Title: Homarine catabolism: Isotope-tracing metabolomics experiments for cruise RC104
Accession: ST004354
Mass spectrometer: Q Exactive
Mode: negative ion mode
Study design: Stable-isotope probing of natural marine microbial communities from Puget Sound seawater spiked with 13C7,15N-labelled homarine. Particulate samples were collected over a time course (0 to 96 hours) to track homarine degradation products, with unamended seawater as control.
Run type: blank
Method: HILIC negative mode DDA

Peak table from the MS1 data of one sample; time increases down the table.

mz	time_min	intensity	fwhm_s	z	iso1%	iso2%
327.8625	20.53	1.4e4	33	-	-	-
61.0200	20.53	1.3e4	32	-	-	-
116.9273	20.55	4.8e4	114	-	-	-
211.2785	20.55	4.5e4	25	-	-	-
61.0166	20.55	3.6e4	6	-	-	-
109.0030	20.55	1.2e4	38	-	-	-
247.9116	20.57	2.5e4	45	-	-	-
212.0255	20.57	1.6e4	18	-	-	-
152.0819	20.57	1.2e4	8	-	-	-
61.0361	20.59	3.7e4	23	-	-	-
121.0282	20.59	3.1e4	38	-	-	-
212.1327	20.59	2.4e4	15	-	-	-
277.8894	20.62	2.3e4	9	-	-	-
93.0000	20.62	1.5e4	66	-	-	-
221.1539	20.62	1.3e4	16	-	-	-
335.8514	20.62	1.3e4	12	-	-	-
198.9544	20.62	1.2e4	13	-	-	-
256.2360	20.64	1.5e4	46	-	-	-
190.0613	20.64	1.4e4	21	-	-	-
121.0588	20.64	1.3e4	45	-	-	-
169.0510	20.64	1.3e4	25	-	-	-
243.0995	20.64	1.3e4	29	-	-	-
150.9370	20.64	1.2e4	55	-	-	-
61.0029	20.66	1.3e4	28	-	-	-
300.9044	20.66	1.3e4	22	-	-	-
176.0568	20.68	1.8e4	42	-	-	-
165.0406	20.68	1.8e4	13	-	-	-
153.0659	20.68	1.7e4	21	-	-	-
112.0503	20.68	1.7e4	30	-	-	-
226.0727	20.68	1.6e4	5	-	-	-
164.0567	20.68	1.4e4	37	-	-	-
136.0140	20.68	1.3e4	38	-	-	-
102.0547	20.73	4.7e4	114	-	-	-
304.9202	20.73	1.3e4	12	-	-	-
297.8853	20.75	1.8e4	24	-	-	-
211.0619	20.75	1.6e4	25	-	-	-
211.9117	20.75	1.2e4	7	-	-	-
61.1149	20.77	9.8e4	12	-	-	-
212.8740	20.77	4.8e4	12	-	-	-
211.2792	20.77	4.7e4	13	-	-	-
61.0168	20.77	3.7e4	12	-	-	-
146.0542	20.77	2.2e4	21	-	-	-
127.0137	20.79	1.2e4	10	-	-	-
190.9512	20.81	1.7e4	71	-	-	-
169.0510	20.81	1.6e4	30	-	-	-
126.0184	20.81	1.3e4	25	-	-	-
227.0573	20.81	1.2e4	12	-	-	-
96.0077	20.84	5.6e4	54	-	-	-
107.0367	20.84	2.6e4	61	-	-	-
220.0835	20.84	1.8e4	12	-	-	-
261.8909	20.84	1.7e4	29	-	-	-
230.1042	20.84	1.7e4	55	-	-	-
148.0617	20.84	1.5e4	60	-	-	-
229.0840	20.84	1.3e4	9	-	-	-
94.0034	20.86	4.3e4	13	-	-	-
72.0078	20.86	2.1e4	61	-	-	-
164.0649	20.86	2.0e4	27	-	-	-
149.0539	20.86	1.9e4	25	-	-	-
338.8958	20.86	1.3e4	12	-	-	-
96.0190	20.86	1.3e4	28	-	-	-
237.1239	20.88	1.6e4	22	-	-	-
88.0027	20.88	1.5e4	29	-	-	-
241.9068	20.88	1.4e4	9	-	-	-
278.8810	20.88	1.4e4	22	-	-	-
112.0027	20.90	1.2e4	27	-	-	-
168.0405	20.92	2.0e4	24	-	-	-
336.8618	20.92	1.4e4	20	-	-	-
312.9015	20.92	1.3e4	13	-	-	-
202.9178	20.92	1.2e4	29	-	-	-
191.0566	20.94	3.0e4	28	-	-	-
224.9066	20.94	2.6e4	10	-	-	-
125.0708	20.94	1.9e4	51	-	-	-
107.0601	20.94	1.6e4	11	-	-	-
61.0024	20.94	1.6e4	31	-	-	-
394.8510	20.97	1.2e4	8	-	-	-
168.9601	20.99	6.4e4	225	-	-	-
98.9655	20.99	5.8e4	37	-	-	-
174.9734	20.99	1.3e4	93	-	-	-
203.9283	21.01	2.8e4	10	-	-	-
344.8515	21.01	1.7e4	33	-	-	-
211.2787	21.03	4.3e4	24	-	-	-
134.9599	21.03	1.7e4	40	-	-	-
297.8852	21.05	1.9e4	11	-	-	-
228.9277	21.05	1.9e4	24	-	-	-
121.0031	21.05	1.3e4	8	-	-	-
165.0184	21.05	1.2e4	25	-	-	-
212.1226	21.08	1.7e4	109	-	-	-
93.0274	21.10	1.5e4	16	-	-	-
121.0281	21.12	2.4e4	11	-	-	-
262.9034	21.12	1.6e4	57	-	-	-
304.9200	21.12	1.4e4	12	-	-	-
139.0613	21.12	1.3e4	22	-	-	-
338.8956	21.12	1.3e4	30	-	-	-
228.9051	21.12	1.3e4	12	-	-	-
143.0701	21.12	1.3e4	23	-	-	-
61.0255	21.15	2.0e4	21	-	-	-
189.0410	21.15	1.4e4	39	-	-	-
206.9366	21.15	1.3e4	24	-	-	-
154.9712	21.15	1.3e4	36	-	-	-
137.0708	21.15	1.3e4	11	-	-	-
61.0035	21.15	1.3e4	23	-	-	-
150.9370	21.15	1.2e4	20	-	-	-
238.9482	21.17	2.6e4	16	-	-	-
215.0821	21.17	1.7e4	43	-	-	-
254.9187	21.17	1.4e4	25	-	-	-
174.9402	21.17	1.3e4	44	-	-	-
296.8787	21.21	1.3e4	5	-	-	-
82.0478	21.21	1.2e4	16	-	-	-
61.1153	21.23	2.5e4	46	-	-	-
115.0289	21.23	2.4e4	18	-	-	-
199.0620	21.23	1.8e4	12	-	-	-
165.0408	21.23	1.7e4	28	-	-	-
327.8627	21.23	1.7e4	22	-	-	-
157.0104	21.23	1.5e4	8	-	-	-
214.9331	21.26	4.4e4	31	-	-	-
217.0724	21.26	1.9e4	20	-	-	-
300.9043	21.26	1.7e4	64	-	-	-
157.0859	21.28	1.3e4	11	-	-	-
166.9564	21.30	4.6e4	81	-	-	-
160.9484	21.30	1.3e4	31	-	-	-
117.0908	21.30	1.2e4	20	-	-	-
388.8337	21.32	1.8e4	52	-	-	-
254.9259	21.34	1.5e4	15	-	-	-
157.0106	21.34	1.4e4	8	-	-	-
153.0658	21.37	1.7e4	23	-	-	-
236.9142	21.37	1.5e4	9	-	-	-
312.9015	21.37	1.2e4	15	-	-	-
61.0163	21.39	2.2e4	20	-	-	-
211.0731	21.39	1.8e4	39	-	-	-
211.2789	21.41	3.7e4	7	-	-	-
119.0238	21.43	9.6e4	28	-	-	-
189.0773	21.43	8.1e4	48	-	-	-
116.0241	21.43	7.7e4	24	-	-	-
150.0298	21.43	6.3e4	11	-	-	-
120.0191	21.43	5.3e4	11	-	-	-
173.0459	21.43	4.9e4	16	-	-	-
117.0194	21.43	4.5e4	11	-	-	-
203.0930	21.43	3.4e4	7	-	-	-
123.0300	21.43	2.7e4	21	-	-	-
225.0887	21.43	2.5e4	38	-	-	-
212.1328	21.43	2.5e4	9	-	-	-
115.0289	21.43	2.5e4	7	-	-	-
168.0768	21.43	2.3e4	16	-	-	-
165.0407	21.43	2.2e4	23	-	-	-
192.0771	21.43	2.1e4	40	-	-	-
109.0030	21.43	2.0e4	9	-	-	-
108.0441	21.43	2.0e4	10	-	-	-
243.0996	21.43	2.0e4	16	-	-	-
149.0822	21.43	1.9e4	28	-	-	-
226.0727	21.43	1.8e4	38	-	-	-
181.0721	21.43	1.8e4	23	-	-	-
246.0993	21.43	1.7e4	27	-	-	-
180.0405	21.43	1.4e4	36	-	-	-
178.0724	21.43	1.3e4	15	-	-	-
96.0554	21.46	7.0e4	46	-	-	-
84.0190	21.46	5.3e4	9	-	-	-
137.0457	21.46	4.7e4	22	-	-	-
154.0611	21.46	3.7e4	28	-	-	-
88.0027	21.46	1.8e4	38	-	-	-
156.0404	21.46	1.7e4	31	-	-	-
96.0316	21.46	1.6e4	23	-	-	-
199.0729	21.46	1.5e4	63	-	-	-
164.0567	21.46	1.4e4	43	-	-	-
92.0128	21.48	1.7e4	39	-	-	-
157.0100	21.48	1.4e4	15	-	-	-
151.0695	21.48	1.2e4	29	-	-	-
102.0183	21.50	1.6e4	41	-	-	-
83.0319	21.50	1.5e4	31	-	-	-
112.0027	21.50	1.4e4	20	-	-	-
302.8652	21.50	1.4e4	17	-	-	-
154.9712	21.50	1.3e4	16	-	-	-
61.0361	21.52	3.4e4	16	-	-	-
296.8828	21.52	2.0e4	91	-	-	-
254.9188	21.52	1.5e4	45	-	-	-
214.9330	21.55	4.1e4	14	-	-	-
61.0138	21.55	1.2e4	20	-	-	-
156.9074	21.57	3.9e4	32	-	-	-
107.0367	21.57	3.5e4	23	-	-	-
126.0184	21.57	2.1e4	28	-	-	-
157.0106	21.57	1.8e4	18	-	-	-
137.0709	21.57	1.7e4	11	-	-	-
136.0141	21.57	1.7e4	24	-	-	-
217.0837	21.57	1.4e4	20	-	-	-
236.9143	21.57	1.4e4	8	-	-	-
336.8614	21.57	1.3e4	13	-	-	-
160.9090	21.59	1.6e4	15	-	-	-
312.9015	21.59	1.4e4	37	-	-	-
160.0506	21.61	7.4e4	29	-	-	-
211.2790	21.61	5.2e4	15	-	-	-
198.0779	21.61	4.4e4	15	-	-	-
173.0824	21.61	4.2e4	16	-	-	-
93.0274	21.61	1.9e4	18	-	-	-
146.0463	21.61	1.4e4	19	-	-	-
174.9735	21.61	1.4e4	27	-	-	-
153.0659	21.61	1.2e4	16	-	-	-
61.1149	21.64	1.0e5	15	-	-	-
94.0034	21.64	7.0e4	15	-	-	-
96.0190	21.64	2.0e4	15	-	-	-
160.9533	21.64	1.8e4	38	-	-	-
139.0613	21.64	1.8e4	28	-	-	-
206.0680	21.64	1.4e4	13	-	-	-
244.0836	21.66	1.6e4	5	-	-	-
218.1042	21.66	1.3e4	15	-	-	-
220.0833	21.68	1.6e4	13	-	-	-
176.0649	21.68	1.2e4	33	-	-	-
254.9257	21.71	1.4e4	17	-	-	-
288.8864	21.71	1.4e4	27	-	-	-
92.9742	21.71	1.3e4	12	-	-	-
165.0184	21.71	1.2e4	8	-	-	-
212.1326	21.73	3.2e4	11	-	-	-
122.0711	21.73	2.0e4	36	-	-	-
147.0665	21.74	1.0e5	48	-	-	-
196.0621	21.74	2.2e4	45	-	-	-
229.0840	21.74	1.8e4	31	-	-	-
139.0138	21.74	1.7e4	25	-	-	-
93.0164	21.77	2.4e4	65	-	-	-
218.0678	21.77	1.8e4	14	-	-	-
148.0617	21.79	1.6e4	34	-	-	-
235.1208	21.83	1.8e4	26	-	-	-
157.0103	21.83	1.5e4	10	-	-	-
255.9004	21.83	1.4e4	26	-	-	-
278.8810	21.83	1.3e4	23	-	-	-
61.0166	21.86	3.5e4	7	-	-	-
71.0125	21.86	1.4e4	12	-	-	-
240.0886	21.86	1.3e4	17	-	-	-
327.8623	21.86	1.3e4	9	-	-	-
344.8510	21.86	1.3e4	13	-	-	-
103.0139	21.86	1.2e4	16	-	-	-
124.0585	21.88	1.7e4	17	-	-	-
220.0833	21.88	1.4e4	7	-	-	-
92.9660	21.88	1.2e4	34	-	-	-
194.9516	21.91	2.5e4	46	-	-	-
227.9152	21.91	2.1e4	29	-	-	-
121.0031	21.91	1.9e4	17	-	-	-
160.9638	21.91	1.7e4	50	-	-	-
61.0031	21.91	1.4e4	25	-	-	-
285.8779	21.93	1.8e4	10	-	-	-
212.1308	21.97	4.5e4	17	-	-	-
297.8853	21.97	2.4e4	34	-	-	-
207.0882	21.97	1.9e4	71	-	-	-
155.0353	21.97	1.3e4	13	-	-	-
247.9115	21.99	3.5e4	10	-	-	-
121.0279	21.99	2.9e4	7	-	-	-
61.0014	21.99	2.6e4	33	-	-	-
61.0041	21.99	2.5e4	23	-	-	-
302.0248	21.99	2.5e4	17	-	-	-
61.0254	21.99	2.3e4	44	-	-	-
380.8524	21.99	1.4e4	40	-	-	-
237.1239	21.99	1.4e4	32	-	-	-
141.0003	22.01	8.8e4	74	-	-	-
116.9583	22.01	2.9e4	69	-	-	-
203.9282	22.01	2.4e4	30	-	-	-
199.1695	22.01	2.1e4	27	-	-	-
212.0254	22.01	1.9e4	38	-	-	-
212.1231	22.01	1.8e4	157	-	-	-
109.0030	22.01	1.8e4	11	-	-	-
167.0451	22.01	1.7e4	20	-	-	-
138.9403	22.01	1.6e4	14	-	-	-
196.9311	22.03	1.8e4	14	-	-	-
264.8994	22.03	1.8e4	13	-	-	-
151.0695	22.03	1.6e4	23	-	-	-
80.0241	22.03	1.2e4	26	-	-	-
184.0065	22.05	1.9e4	41	-	-	-
277.8891	22.05	1.5e4	54	-	-	-
214.9330	22.07	4.3e4	30	-	-	-
121.0280	22.07	3.3e4	10	-	-	-
181.0721	22.07	1.9e4	27	-	-	-
132.0294	22.07	1.6e4	16	-	-	-
154.9711	22.07	1.3e4	5	-	-	-
211.2793	22.10	5.6e4	10	-	-	-
212.8740	22.10	5.5e4	15	-	-	-
61.0167	22.10	3.0e4	14	-	-	-
134.9599	22.10	2.2e4	26	-	-	-
71.0125	22.10	1.6e4	44	-	-	-
123.0663	22.10	1.5e4	24	-	-	-
212.0168	22.12	4.2e4	29	-	-	-
150.9583	22.12	2.9e4	66	-	-	-
146.0964	22.12	1.9e4	54	-	-	-
131.0432	22.12	1.6e4	60	-	-	-
288.8863	22.12	1.4e4	20	-	-	-
163.0696	22.12	1.3e4	15	-	-	-
254.9259	22.12	1.3e4	9	-	-	-
103.0288	22.12	1.3e4	36	-	-	-
235.1208	22.12	1.2e4	6	-	-	-
61.0139	22.14	3.0e4	21	-	-	-
158.0542	22.14	2.1e4	13	-	-	-
121.0588	22.14	2.0e4	32	-	-	-
148.0617	22.14	1.7e4	39	-	-	-
224.9067	22.14	1.5e4	32	-	-	-
114.0548	22.14	1.5e4	33	-	-	-
215.0820	22.14	1.4e4	31	-	-	-
199.0729	22.14	1.4e4	10	-	-	-
237.0891	22.14	1.2e4	9	-	-	-
338.8958	22.14	1.2e4	10	-	-	-
61.9980	22.16	2.7e4	9	-	-	-
302.0252	22.16	2.1e4	21	-	-	-
90.9322	22.16	1.5e4	12	-	-	-
61.1150	22.19	9.2e4	12	-	-	-
211.2783	22.19	3.1e4	16	-	-	-
327.8625	22.19	2.7e4	12	-	-	-
225.0887	22.19	2.7e4	63	-	-	-
219.0881	22.19	2.0e4	66	-	-	-
300.9043	22.19	1.6e4	5	-	-	-
211.0731	22.19	1.5e4	18	-	-	-
94.0033	22.20	7.0e4	14	-	-	-
61.0167	22.20	3.6e4	13	-	-	-
211.0619	22.20	1.5e4	25	-	-	-
139.0138	22.20	1.5e4	12	-	-	-
144.0192	22.20	1.5e4	23	-	-	-
221.0673	22.20	1.5e4	8	-	-	-
121.0282	22.22	3.9e4	36	-	-	-
171.1381	22.22	2.1e4	123	-	-	-
204.9124	22.22	1.9e4	49	-	-	-
160.9484	22.22	1.6e4	32	-	-	-
149.0822	22.22	1.5e4	37	-	-	-
92.9660	22.22	1.2e4	29	-	-	-
156.0556	22.25	3.0e4	27	-	-	-
183.0668	22.25	2.6e4	28	-	-	-
157.0106	22.25	2.0e4	23	-	-	-
152.0819	22.25	1.5e4	46	-	-	-
274.8808	22.25	1.5e4	38	-	-	-
143.0450	22.25	1.3e4	17	-	-	-
61.9980	22.27	2.4e4	16	-	-	-
61.0148	22.27	2.3e4	40	-	-	-
164.0567	22.27	1.9e4	25	-	-	-
174.9401	22.27	1.8e4	17	-	-	-
211.9117	22.27	1.4e4	12	-	-	-
149.0709	22.27	1.4e4	11	-	-	-
209.0673	22.29	1.6e4	13	-	-	-
236.9143	22.29	1.3e4	19	-	-	-
132.0385	22.29	1.3e4	8	-	-	-
289.8968	22.29	1.3e4	9	-	-	-
244.0835	22.29	1.2e4	21	-	-	-
235.9041	22.32	2.6e4	58	-	-	-
142.9620	22.34	2.3e4	15	-	-	-
100.9979	22.34	1.8e4	34	-	-	-
143.0815	22.34	1.3e4	20	-	-	-
114.9850	22.34	1.3e4	8	-	-	-
147.0189	22.36	1.3e4	15	-	-	-
114.0548	22.36	1.2e4	16	-	-	-
170.0563	22.38	1.3e4	12	-	-	-
110.0710	22.38	1.2e4	16	-	-	-
61.0024	22.40	1.7e4	33	-	-	-
164.0648	22.43	2.0e4	42	-	-	-
119.0476	22.45	1.9e4	30	-	-	-
167.0452	22.45	1.3e4	11	-	-	-
293.1757	22.45	1.3e4	19	-	-	-
160.9638	22.47	1.7e4	60	-	-	-
327.8632	22.47	1.3e4	10	-	-	-
174.9735	22.50	1.6e4	50	-	-	-
103.0387	22.50	1.3e4	8	-	-	-
227.0573	22.50	1.2e4	24	-	-	-
155.0353	22.52	2.0e4	24	-	-	-
240.0886	22.52	1.8e4	24	-	-	-
157.0106	22.52	1.7e4	16	-	-	-
124.0585	22.52	1.5e4	23	-	-	-
61.0167	22.54	2.6e4	19	-	-	-
156.9384	22.54	2.4e4	18	-	-	-
388.8337	22.54	2.0e4	45	-	-	-
165.0185	22.54	1.7e4	8	-	-	-
93.0000	22.54	1.3e4	43	-	-	-
160.0699	22.54	1.2e4	16	-	-	-
61.1150	22.56	9.4e4	10	-	-	-
211.2789	22.56	4.2e4	13	-	-	-
212.8740	22.56	3.9e4	25	-	-	-
114.9850	22.58	1.7e4	14	-	-	-
300.9043	22.58	1.5e4	32	-	-	-
61.0087	22.58	1.2e4	18	-	-	-
264.8997	22.60	2.2e4	20	-	-	-
209.0673	22.60	1.4e4	19	-	-	-
285.8777	22.60	1.3e4	20	-	-	-
92.9743	22.60	1.2e4	11	-	-	-
151.0695	22.63	1.4e4	23	-	-	-
61.0046	22.63	1.3e4	7	-	-	-
174.9646	22.65	2.9e4	39	-	-	-
236.9141	22.65	2.2e4	8	-	-	-
215.0822	22.67	1.7e4	38	-	-	-
240.9368	22.67	1.4e4	12	-	-	-
208.9406	22.69	2.2e4	29	-	-	-
212.0257	22.69	1.8e4	55	-	-	-
114.0547	22.72	1.4e4	12	-	-	-
212.0172	22.74	3.4e4	30	-	-	-
116.0340	22.74	2.8e4	24	-	-	-
189.9543	22.74	1.8e4	18	-	-	-
61.0255	22.74	1.8e4	17	-	-	-
172.9694	22.76	4.6e4	91	-	-	-
252.8919	22.76	1.8e4	23	-	-	-
255.0997	22.78	1.8e4	21	-	-	-
242.1043	22.78	1.8e4	31	-	-	-
165.0183	22.78	1.6e4	12	-	-	-
312.9015	22.78	1.4e4	20	-	-	-
108.0320	22.80	1.5e4	19	-	-	-
282.8694	22.80	1.3e4	12	-	-	-
103.0388	22.82	1.4e4	16	-	-	-
412.8485	22.82	1.3e4	34	-	-	-
254.9188	22.82	1.2e4	41	-	-	-
61.0168	22.84	5.2e4	8	-	-	-
240.0886	22.84	1.7e4	23	-	-	-
347.8583	22.84	1.7e4	15	-	-	-
165.0296	22.84	1.4e4	9	-	-	-
